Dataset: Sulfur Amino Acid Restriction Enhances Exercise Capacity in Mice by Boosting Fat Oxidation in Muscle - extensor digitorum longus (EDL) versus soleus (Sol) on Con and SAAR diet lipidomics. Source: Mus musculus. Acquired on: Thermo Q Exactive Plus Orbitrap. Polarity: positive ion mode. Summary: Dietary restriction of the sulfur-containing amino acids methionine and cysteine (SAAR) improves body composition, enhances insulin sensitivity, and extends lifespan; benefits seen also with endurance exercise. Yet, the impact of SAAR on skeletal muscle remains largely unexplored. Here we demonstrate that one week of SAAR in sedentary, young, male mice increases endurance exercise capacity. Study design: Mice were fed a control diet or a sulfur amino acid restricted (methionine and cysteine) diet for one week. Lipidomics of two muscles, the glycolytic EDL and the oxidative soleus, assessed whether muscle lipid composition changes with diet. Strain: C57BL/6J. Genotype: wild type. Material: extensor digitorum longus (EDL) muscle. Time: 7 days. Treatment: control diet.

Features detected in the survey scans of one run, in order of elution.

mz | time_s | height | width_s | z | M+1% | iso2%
253.252 | 524 | 9.5e5 | 32 | - | - | -
482.361 | 524 | 8.0e5 | 8 | 1 | 28 | -
538.483 | 524 | 7.1e5 | 18 | 1 | 35 | -
267.268 | 524 | 7.0e5 | 62 | 1 | 21 | -
650.439 | 524 | 6.6e5 | 14 | 1 | 33 | -
322.243 | 524 | 5.2e5 | 37 | - | - | -
645.466 | 524 | 3.2e5 | 8 | 2 | 65 | -
377.303 | 524 | 3.1e5 | 11 | - | - | -
273.257 | 524 | 2.4e5 | 8 | - | - | -
408.383 | 524 | 2.3e5 | 17 | - | - | -
902.539 | 525 | 1.8e6 | 41 | 1 | 52 | -
439.378 | 525 | 1.3e6 | 13 | 1 | 29 | -
510.356 | 525 | 1.1e6 | 10 | 1 | 28 | -
456.405 | 525 | 9.2e5 | 16 | 1 | 26 | -
484.436 | 525 | 5.1e5 | 20 | 1 | 31 | -
461.360 | 525 | 4.0e5 | 14 | - | - | -
343.224 | 525 | 3.3e5 | 11 | - | - | -
587.232 | 525 | 2.1e5 | 8 | - | - | -
319.284 | 527 | 1.5e6 | 10 | 1 | 18 | -
341.266 | 527 | 6.9e5 | 10 | 1 | 23 | -
884.528 | 527 | 4.2e5 | 45 | - | - | -
886.544 | 527 | 3.8e5 | 65 | 1 | 57 | -
336.311 | 527 | 3.0e5 | 10 | - | - | -
623.453 | 527 | 3.0e5 | 10 | 2 | 60 | -
418.389 | 527 | 2.5e5 | 10 | - | - | -
285.162 | 527 | 2.5e5 | 7 | - | - | -
672.526 | 528 | 6.1e5 | 14 | 1 | 35 | -
293.208 | 528 | 5.6e5 | 10 | - | - | -
300.261 | 528 | 2.9e5 | 31 | - | - | -
334.237 | 529 | 1.1e6 | 10 | 1 | 21 | -
352.321 | 529 | 1.1e6 | 25 | 1 | 27 | -
393.372 | 529 | 6.2e5 | 10 | 1 | 23 | -
293.174 | 529 | 4.4e5 | 13 | - | - | -
375.362 | 529 | 3.4e5 | 8 | - | - | -
860.492 | 529 | 3.2e5 | 44 | 1 | 40 | -
556.457 | 529 | 2.5e5 | 104 | - | - | -
601.440 | 529 | 2.5e5 | 10 | 2 | 69 | -
433.366 | 529 | 2.5e5 | 11 | - | - | -
952.504 | 529 | 2.2e5 | 28 | 1 | 53 | -
438.379 | 531 | 2.1e6 | 11 | - | - | -
631.470 | 531 | 4.4e5 | 7 | 1 | 56 | -
526.446 | 531 | 3.4e5 | 44 | 1 | 33 | -
672.423 | 531 | 3.3e5 | 10 | 1 | 42 | -
443.334 | 531 | 2.6e5 | 13 | - | - | -
384.383 | 531 | 2.2e5 | 11 | - | - | -
351.206 | 532 | 1.3e6 | 10 | 1 | 21 | -
350.199 | 532 | 3.3e5 | 10 | - | - | -
686.439 | 532 | 3.1e5 | 16 | 1 | 49 | -
377.232 | 532 | 2.8e5 | 10 | - | - | -
460.280 | 532 | 2.3e5 | 7 | - | - | -
276.172 | 532 | 2.2e5 | 7 | - | - | -
281.247 | 534 | 2.0e6 | 27 | 1 | 20 | -
506.281 | 534 | 2.0e6 | 10 | 1 | 32 | 6
323.175 | 534 | 1.7e6 | 10 | 1 | 22 | -
628.500 | 534 | 9.3e5 | 14 | 1 | 31 | -
322.167 | 534 | 4.1e5 | 10 | - | - | -
407.352 | 534 | 3.3e5 | 62 | 1 | 31 | -
920.514 | 534 | 2.8e5 | 38 | - | - | -
388.106 | 534 | 2.7e5 | 11 | - | - | -
385.379 | 534 | 2.5e5 | 10 | - | - | -
579.427 | 534 | 2.5e5 | 10 | - | - | -
579.370 | 534 | 2.3e5 | 10 | - | - | -
409.367 | 535 | 7.7e5 | 26 | 1 | 25 | -
337.252 | 535 | 5.0e5 | 11 | - | - | -
333.279 | 535 | 4.3e5 | 20 | - | - | -
391.357 | 535 | 3.3e5 | 13 | - | - | -
337.191 | 537 | 4.6e5 | 9 | - | - | -
557.414 | 537 | 2.3e5 | 7 | 2 | 51 | -
275.258 | 537 | 2.2e5 | 7 | - | - | -
454.389 | 538 | 1.2e6 | 11 | 1 | 30 | -
339.326 | 539 | 1.9e6 | 11 | 1 | 22 | -
323.294 | 539 | 1.5e6 | 11 | 1 | 23 | -
584.474 | 539 | 1.1e6 | 14 | 1 | 32 | -
337.310 | 539 | 3.4e5 | 31 | - | - | -
311.200 | 539 | 3.3e5 | 9 | - | - | -
285.242 | 539 | 2.4e5 | 30 | - | - | -
442.389 | 541 | 1.3e6 | 13 | 1 | 24 | -
394.352 | 541 | 1.0e6 | 11 | 1 | 17 | -
313.215 | 541 | 7.5e5 | 16 | 1 | 18 | -
338.269 | 541 | 3.8e5 | 9 | - | - | -
265.195 | 541 | 2.9e5 | 11 | - | - | -
399.308 | 541 | 2.5e5 | 11 | - | - | -
251.179 | 541 | 2.3e5 | 16 | - | - | -
535.400 | 541 | 2.3e5 | 10 | - | - | -
704.437 | 542 | 1.7e6 | 9 | 1 | 39 | -
554.176 | 542 | 1.6e6 | 10 | 1 | 39 | 24
371.101 | 542 | 9.5e5 | 10 | 1 | 23 | 13
690.458 | 542 | 7.6e5 | 11 | 1 | 43 | -
251.047 | 542 | 6.8e5 | 9 | - | - | -
709.392 | 542 | 5.0e5 | 9 | 1 | 40 | -
377.326 | 542 | 4.6e5 | 13 | - | - | -
822.549 | 542 | 4.6e5 | 24 | 1 | 50 | -
259.169 | 542 | 4.2e5 | 13 | - | - | -
508.473 | 542 | 4.1e5 | 30 | 1 | 41 | -
343.224 | 542 | 3.5e5 | 9 | 1 | 38 | -
315.232 | 542 | 3.5e5 | 26 | - | - | -
298.274 | 542 | 3.1e5 | 7 | - | - | -
750.442 | 542 | 2.6e5 | 7 | - | - | -
636.254 | 542 | 2.5e5 | 7 | - | - | -
774.594 | 542 | 2.4e5 | 10 | - | - | -
324.290 | 542 | 2.4e5 | 11 | - | - | -
421.367 | 544 | 9.8e5 | 24 | - | - | -
524.467 | 544 | 3.7e5 | 37 | 1 | 37 | -
494.457 | 544 | 3.4e5 | 26 | 1 | 36 | -
608.393 | 544 | 3.0e5 | 16 | 1 | 34 | -
438.394 | 544 | 2.3e5 | 18 | - | - | -
464.314 | 545 | 2.1e6 | 10 | 1 | 25 | -
357.278 | 545 | 6.8e5 | 17 | 1 | 27 | -
255.232 | 545 | 3.5e5 | 13 | - | - | -
554.478 | 545 | 2.9e5 | 125 | - | - | -
540.447 | 547 | 1.5e6 | 14 | 1 | 29 | -
277.213 | 547 | 9.2e5 | 9 | - | - | -
355.263 | 547 | 4.4e5 | 69 | 1 | 26 | -
835.586 | 547 | 2.3e5 | 9 | 2 | 92 | -
418.331 | 548 | 3.5e5 | 11 | - | - | -
730.567 | 548 | 3.2e5 | 10 | - | - | -
376.321 | 548 | 3.1e5 | 18 | - | - | -
341.208 | 548 | 2.9e5 | 10 | - | - | -
325.213 | 549 | 9.3e5 | 14 | 1 | 22 | -
402.336 | 549 | 6.0e5 | 16 | 1 | 29 | -
337.346 | 549 | 2.7e5 | 14 | - | - | -
964.714 | 549 | 2.7e5 | 8 | - | - | -
813.573 | 549 | 2.5e5 | 10 | 2 | 81 | -
348.289 | 549 | 2.4e5 | 17 | - | - | -
324.232 | 549 | 2.3e5 | 7 | - | - | -
362.186 | 551 | 1.7e6 | 10 | 1 | 24 | -
263.237 | 551 | 1.6e6 | 28 | 1 | 18 | -
333.315 | 551 | 4.2e5 | 16 | - | - | -
804.489 | 551 | 3.7e5 | 10 | 1 | 51 | -
450.430 | 551 | 3.5e5 | 8 | - | - | -
562.327 | 551 | 3.1e5 | 8 | - | - | -
425.287 | 551 | 2.9e5 | 10 | - | - | -
784.577 | 551 | 2.6e5 | 18 | - | - | -
390.336 | 551 | 2.5e5 | 23 | - | - | -
420.331 | 552 | 9.7e5 | 10 | - | - | -
791.560 | 552 | 3.2e5 | 8 | 2 | 89 | -
427.389 | 552 | 3.1e5 | 8 | - | - | -
355.281 | 552 | 3.1e5 | 11 | - | - | -
282.279 | 552 | 2.6e5 | 10 | - | - | -
670.510 | 552 | 2.3e5 | 8 | - | - | -
496.421 | 554 | 1.7e6 | 14 | 1 | 27 | -
566.345 | 554 | 6.4e5 | 16 | 1 | 36 | -
878.539 | 554 | 3.9e5 | 47 | - | - | -
686.541 | 554 | 3.9e5 | 8 | - | - | -
280.263 | 554 | 2.6e5 | 13 | - | - | -
920.688 | 554 | 2.5e5 | 10 | - | - | -
315.174 | 555 | 9.5e5 | 10 | 1 | 26 | -
769.546 | 555 | 4.3e5 | 10 | 2 | 76 | -
363.206 | 555 | 4.3e5 | 11 | - | - | -
389.268 | 555 | 3.6e5 | 10 | - | - | -
422.371 | 555 | 2.8e5 | 24 | - | - | -
337.156 | 555 | 2.8e5 | 8 | - | - | -
506.384 | 555 | 2.6e5 | 13 | - | - | -
452.446 | 556 | 1.4e6 | 10 | 1 | 31 | -
259.242 | 556 | 1.0e6 | 13 | 1 | 19 | -
269.247 | 556 | 9.2e5 | 10 | 1 | 22 | -
697.645 | 556 | 9.1e5 | 10 | 1 | 52 | -
426.430 | 556 | 5.0e5 | 8 | - | - | -
740.552 | 556 | 3.8e5 | 23 | 1 | 40 | -
626.484 | 556 | 2.8e5 | 10 | - | - | -
375.323 | 558 | 1.7e6 | 10 | 1 | 21 | -
370.367 | 558 | 8.4e5 | 10 | 1 | 26 | -
398.399 | 558 | 7.0e5 | 10 | 1 | 23 | -
379.284 | 558 | 6.8e5 | 8 | 1 | 24 | -
403.284 | 558 | 6.5e5 | 10 | 1 | 25 | -
468.441 | 558 | 4.9e5 | 24 | - | - | -
747.534 | 558 | 4.4e5 | 10 | 2 | 100 | -
425.266 | 558 | 2.4e5 | 11 | - | - | -
299.200 | 559 | 2.2e6 | 10 | 1 | 23 | -
300.289 | 559 | 1.3e6 | 8 | 1 | 19 | -
295.263 | 559 | 6.5e5 | 36 | 1 | 23 | -
253.195 | 559 | 4.2e5 | 21 | - | - | -
347.294 | 559 | 3.4e5 | 114 | - | - | -
876.661 | 559 | 3.1e5 | 10 | 1 | 43 | -
321.182 | 559 | 3.1e5 | 8 | - | - | -
712.454 | 559 | 2.9e5 | 9 | 1 | 49 | -
304.263 | 559 | 2.6e5 | 8 | - | - | -
452.394 | 561 | 1.5e6 | 14 | 1 | 24 | -
739.596 | 561 | 1.4e6 | 17 | 1 | 49 | -
405.334 | 561 | 1.3e6 | 9 | 1 | 26 | -
816.719 | 561 | 7.5e5 | 10 | 1 | 45 | -
365.341 | 561 | 5.6e5 | 13 | 1 | 19 | -
725.520 | 561 | 5.1e5 | 10 | 2 | 80 | -
504.306 | 561 | 4.6e5 | 9 | - | - | -
642.515 | 561 | 4.2e5 | 10 | 1 | 38 | -
425.398 | 561 | 3.1e5 | 13 | - | - | -
347.331 | 561 | 3.1e5 | 9 | - | - | -
762.671 | 561 | 2.9e5 | 10 | 1 | 57 | -
775.667 | 561 | 2.7e5 | 7 | - | - | -
428.409 | 561 | 2.5e5 | 10 | - | - | -
522.488 | 562 | 7.3e5 | 14 | 1 | 37 | -
696.526 | 562 | 5.0e5 | 21 | 1 | 37 | -
550.387 | 562 | 4.6e5 | 10 | 1 | 33 | 42
510.488 | 564 | 1.4e6 | 14 | 1 | 38 | -
440.410 | 564 | 1.1e6 | 14 | 1 | 29 | -
524.504 | 564 | 5.1e5 | 14 | 1 | 37 | -
445.365 | 564 | 3.8e5 | 14 | - | - | -
832.635 | 564 | 3.7e5 | 11 | 1 | 45 | -
582.458 | 564 | 3.2e5 | 8 | - | - | -
257.190 | 564 | 2.9e5 | 17 | - | - | -
496.472 | 565 | 1.5e6 | 14 | 1 | 33 | -
341.305 | 565 | 1.0e6 | 11 | 1 | 24 | -
253.252 | 565 | 9.4e5 | 8 | 1 | 16 | -
277.213 | 565 | 6.2e5 | 8 | - | - | -
703.508 | 565 | 5.3e5 | 10 | 2 | 80 | -
405.372 | 565 | 3.0e5 | 16 | - | - | -
725.425 | 565 | 2.8e5 | 11 | 1 | 42 | -
720.468 | 566 | 1.4e6 | 10 | 1 | 47 | 9
465.275 | 566 | 6.6e5 | 10 | 1 | 31 | -
524.467 | 566 | 3.5e5 | 39 | 1 | 30 | -
435.383 | 566 | 2.7e5 | 16 | - | - | -
518.369 | 566 | 2.3e5 | 13 | - | - | -
283.205 | 568 | 1.7e6 | 11 | 1 | 23 | -
681.495 | 568 | 5.7e5 | 10 | 2 | 68 | -
598.489 | 568 | 4.6e5 | 10 | 1 | 31 | -
542.478 | 568 | 2.5e5 | 61 | - | - | -
437.399 | 568 | 2.3e5 | 28 | - | - | -
652.500 | 569 | 6.7e5 | 20 | 1 | 39 | -
386.305 | 569 | 4.1e5 | 10 | - | - | -
552.499 | 569 | 4.0e5 | 18 | 1 | 34 | -
788.609 | 569 | 3.9e5 | 10 | 1 | 44 | -
488.270 | 569 | 2.2e5 | 8 | - | - | -
679.418 | 571 | 1.1e6 | 10 | 1 | 46 | 12
654.332 | 571 | 9.6e5 | 8 | 1 | 31 | -
637.305 | 571 | 9.3e5 | 8 | 1 | 37 | -
852.538 | 571 | 6.5e5 | 30 | 1 | 55 | -
347.258 | 571 | 6.2e5 | 10 | 1 | 26 | -
595.376 | 571 | 6.2e5 | 8 | 1 | 41 | -
315.253 | 571 | 6.0e5 | 8 | - | - | -
307.203 | 571 | 5.8e5 | 13 | 1 | 24 | -
331.164 | 571 | 4.0e5 | 10 | - | - | -
325.156 | 571 | 3.1e5 | 10 | - | - | -
337.234 | 571 | 2.9e5 | 8 | - | - | -
756.541 | 571 | 2.7e5 | 10 | 1 | 52 | -
736.410 | 571 | 2.2e5 | 8 | - | - | -
724.410 | 571 | 2.2e5 | 7 | - | - | -
310.282 | 571 | 2.2e5 | 34 | - | - | -
892.531 | 572 | 1.3e6 | 7 | 1 | 50 | 18
408.368 | 572 | 9.8e5 | 13 | 1 | 12 | -
391.341 | 572 | 5.7e5 | 11 | - | - | -
659.482 | 572 | 5.2e5 | 11 | 2 | 71 | -
413.323 | 572 | 4.8e5 | 8 | - | - | -
483.272 | 572 | 4.3e5 | 28 | - | - | -
475.376 | 572 | 4.2e5 | 8 | - | - | -
278.245 | 572 | 4.1e5 | 7 | - | - | -
538.432 | 572 | 3.5e5 | 10 | - | - | -
806.505 | 572 | 3.3e5 | 13 | 1 | 47 | -
376.318 | 572 | 3.2e5 | 7 | - | - | -
354.336 | 572 | 2.6e5 | 17 | - | - | -
493.425 | 572 | 2.3e5 | 17 | - | - | -
336.326 | 572 | 2.3e5 | 15 | - | - | -
659.288 | 572 | 2.2e5 | 6 | - | - | -
267.211 | 573 | 1.6e6 | 11 | 1 | 22 | -
345.180 | 573 | 4.9e5 | 11 | - | - | -
645.389 | 573 | 4.7e5 | 8 | 1 | 48 | -
423.214 | 573 | 3.9e5 | 32 | 1 | 28 | -
868.532 | 573 | 3.8e5 | 18 | 1 | 49 | -
348.287 | 573 | 3.5e5 | 8 | - | - | -
269.190 | 573 | 3.2e5 | 27 | - | - | -
295.206 | 573 | 3.1e5 | 8 | - | - | -
405.300 | 573 | 2.8e5 | 11 | - | - | -
326.305 | 575 | 9.2e5 | 10 | 1 | 24 | -
419.349 | 575 | 5.5e5 | 10 | 1 | 22 | -
503.407 | 575 | 5.2e5 | 15 | 1 | 30 | -
446.348 | 575 | 5.0e5 | 15 | - | - | -
554.463 | 575 | 4.8e5 | 10 | 1 | 31 | -
367.357 | 575 | 3.6e5 | 13 | - | - | -
317.247 | 576 | 1.2e6 | 13 | 1 | 19 | -
846.549 | 576 | 8.0e5 | 35 | 1 | 51 | -
637.468 | 576 | 6.5e5 | 11 | 2 | 53 | -
451.303 | 576 | 5.2e5 | 15 | 1 | 28 | -
580.530 | 576 | 5.2e5 | 21 | 1 | 37 | -
744.583 | 576 | 4.4e5 | 10 | 1 | 41 | -
404.352 | 576 | 4.3e5 | 11 | 1 | 34 | -
700.442 | 576 | 4.2e5 | 8 | 1 | 39 | -
888.524 | 576 | 3.3e5 | 55 | 1 | 64 | -
378.336 | 576 | 2.8e5 | 8 | - | - | -
429.321 | 578 | 7.8e5 | 14 | 1 | 24 | -
498.452 | 578 | 7.5e5 | 18 | 1 | 30 | -
608.474 | 578 | 7.2e5 | 21 | 1 | 32 | -
481.425 | 578 | 6.8e5 | 15 | 1 | 30 | -
372.347 | 578 | 4.5e5 | 13 | - | - | -
335.294 | 578 | 3.8e5 | 28 | - | - | -
293.284 | 578 | 3.4e5 | 28 | - | - | -
554.514 | 578 | 2.3e5 | 35 | - | - | -
510.392 | 578 | 2.2e5 | 10 | - | - | -
291.268 | 579 | 1.2e6 | 27 | 1 | 22 | -
538.387 | 579 | 6.7e5 | 10 | 1 | 28 | -
540.462 | 579 | 3.5e5 | 41 | 1 | 30 | -
828.538 | 579 | 2.3e5 | 29 | 1 | 57 | -
411.310 | 579 | 2.2e5 | 14 | - | - | -
458.384 | 580 | 9.4e5 | 11 | 1 | 22 | -
369.336 | 580 | 5.3e5 | 11 | - | - | -
615.455 | 580 | 5.1e5 | 10 | 2 | 67 | -
828.503 | 580 | 4.1e5 | 31 | 1 | 59 | -
309.218 | 580 | 3.4e5 | 21 | - | - | -
494.405 | 580 | 2.8e5 | 10 | - | - | -
568.494 | 580 | 2.3e5 | 92 | - | - | -
337.214 | 582 | 1.6e6 | 10 | 1 | 22 | -
269.226 | 582 | 1.1e6 | 14 | 1 | 20 | -
323.198 | 582 | 8.2e5 | 27 | 1 | 21 | -
435.419 | 582 | 5.9e5 | 10 | 1 | 33 | -
281.190 | 582 | 5.2e5 | 10 | - | - | -
456.405 | 582 | 5.0e5 | 13 | 1 | 33 | -
700.557 | 582 | 4.4e5 | 10 | 1 | 37 | -
297.221 | 582 | 4.3e5 | 11 | - | - | -
359.195 | 582 | 4.1e5 | 11 | - | - | -
475.412 | 582 | 3.7e5 | 8 | - | - | -
332.258 | 582 | 2.8e5 | 10 | - | - | -
369.297 | 583 | 8.0e5 | 10 | 1 | 19 | -
347.315 | 583 | 7.4e5 | 10 | 1 | 23 | -
318.243 | 583 | 6.0e5 | 17 | 1 | 21 | -
510.437 | 583 | 5.4e5 | 10 | - | - | -
270.279 | 583 | 4.8e5 | 11 | - | - | -
315.232 | 583 | 4.6e5 | 11 | - | - | -
687.604 | 583 | 4.1e5 | 13 | 1 | 41 | -
364.342 | 583 | 3.7e5 | 13 | - | - | -
673.420 | 583 | 3.6e5 | 7 | - | - | -
466.249 | 583 | 3.4e5 | 8 | - | - | -
445.120 | 583 | 2.9e5 | 8 | - | - | -
497.468 | 583 | 2.3e5 | 8 | - | - | -
420.289 | 583 | 2.2e5 | 7 | - | - | -
505.423 | 583 | 2.2e5 | 11 | - | - | -
313.273 | 585 | 2.1e6 | 11 | 1 | 23 | -
628.195 | 585 | 1.9e6 | 10 | 1 | 50 | 31
321.240 | 585 | 1.9e6 | 8 | 1 | 18 | 6
353.266 | 585 | 1.8e6 | 10 | 1 | 17 | -
281.247 | 585 | 1.1e6 | 10 | 1 | 16 | -
331.284 | 585 | 8.1e5 | 10 | 1 | 18 | -
593.442 | 585 | 5.1e5 | 11 | 2 | 74 | -
277.252 | 585 | 3.2e5 | 60 | - | - | -
365.105 | 585 | 3.0e5 | 194 | - | - | -
790.510 | 585 | 2.4e5 | 13 | - | - | -
710.273 | 585 | 2.3e5 | 8 | - | - | -
371.101 | 585 | 2.2e5 | 10 | - | - | -
564.447 | 586 | 5.7e5 | 21 | 1 | 33 | -
679.635 | 586 | 3.5e5 | 14 | 1 | 42 | -
468.441 | 587 | 5.5e5 | 31 | 1 | 30 | -
451.414 | 587 | 4.4e5 | 21 | 1 | 31 | -
466.329 | 589 | 1.7e6 | 10 | 1 | 23 | -
251.047 | 589 | 5.0e5 | 15 | - | - | -
656.531 | 589 | 4.6e5 | 10 | 1 | 37 | -
304.261 | 589 | 4.5e5 | 10 | - | - | -
571.429 | 589 | 4.0e5 | 10 | 2 | 63 | -
391.203 | 589 | 2.8e5 | 13 | - | - | -
328.232 | 589 | 2.3e5 | 21 | - | - | -
699.604 | 590 | 1.8e6 | 11 | 1 | 50 | -
291.195 | 590 | 7.5e5 | 10 | 1 | 20 | -
555.242 | 590 | 4.6e5 | 10 | 1 | 31 | -
295.299 | 590 | 3.6e5 | 17 | - | - | -
379.281 | 590 | 2.4e5 | 17 | - | - | -
721.585 | 592 | 4.1e5 | 11 | 1 | 44 | -
798.708 | 592 | 3.2e5 | 11 | 1 | 57 | -
339.289 | 592 | 3.1e5 | 20 | - | - | -
368.425 | 593 | 9.6e5 | 11 | 1 | 25 | -
466.410 | 593 | 4.7e5 | 10 | - | - | -
752.486 | 593 | 2.2e5 | 8 | - | - | -
520.421 | 594 | 4.4e5 | 22 | 1 | 31 | -
325.271 | 594 | 4.4e5 | 10 | - | - | -
549.416 | 594 | 3.6e5 | 13 | 2 | 60 | -
381.372 | 596 | 1.3e6 | 11 | 1 | 22 | -
612.504 | 596 | 5.3e5 | 10 | 1 | 32 | -
303.289 | 596 | 3.8e5 | 8 | - | - | -
251.237 | 596 | 3.5e5 | 10 | - | - | -
790.559 | 596 | 3.4e5 | 31 | - | - | -
550.519 | 596 | 3.3e5 | 35 | 1 | 32 | -
806.553 | 597 | 6.8e5 | 19 | 1 | 58 | -
527.403 | 597 | 2.9e5 | 10 | 2 | 47 | -
480.441 | 597 | 2.4e5 | 24 | - | - | -
365.341 | 599 | 1.2e6 | 11 | 1 | 21 | -
484.436 | 599 | 7.7e5 | 14 | 1 | 31 | -
763.703 | 599 | 6.7e5 | 10 | 1 | 53 | -
840.776 | 599 | 5.7e5 | 7 | 1 | 49 | -
826.759 | 599 | 4.4e5 | 10 | 1 | 49 | -
654.515 | 599 | 4.1e5 | 11 | 1 | 36 | -
742.566 | 599 | 2.9e5 | 8 | 1 | 56 | -
566.514 | 599 | 2.9e5 | 57 | 1 | 38 | -
777.718 | 600 | 1.2e6 | 11 | 1 | 54 | 15
257.226 | 600 | 1.2e6 | 18 | 1 | 18 | -
798.765 | 600 | 1.1e6 | 8 | 1 | 60 | -
726.707 | 600 | 1.0e6 | 7 | 1 | 53 | -
770.734 | 600 | 6.5e5 | 7 | 1 | 43 | -
663.639 | 600 | 5.7e5 | 7 | 1 | 40 | -
349.310 | 600 | 5.4e5 | 83 | - | - | -
791.732 | 600 | 4.5e5 | 17 | 1 | 49 | -
347.195 | 600 | 3.9e5 | 19 | - | - | -
357.299 | 600 | 3.7e5 | 19 | - | - | -
284.294 | 600 | 2.8e5 | 10 | - | - | -
814.760 | 600 | 2.3e5 | 10 | 1 | 59 | -
740.723 | 600 | 2.2e5 | 8 | - | - | -
645.627 | 601 | 3.7e5 | 10 | 1 | 55 | -
647.569 | 601 | 2.9e5 | 14 | - | - | -
812.507 | 601 | 2.6e5 | 53 | 1 | 46 | -
625.587 | 603 | 8.2e5 | 10 | 1 | 39 | -
505.389 | 603 | 2.8e5 | 11 | - | - | -
992.745 | 603 | 2.7e5 | 10 | - | - | -
797.687 | 604 | 1.7e6 | 14 | 1 | 49 | 14
384.325 | 604 | 1.4e6 | 14 | 1 | 32 | -
739.574 | 604 | 1.1e6 | 14 | 1 | 43 | -
319.263 | 604 | 9.2e5 | 11 | 1 | 25 | -
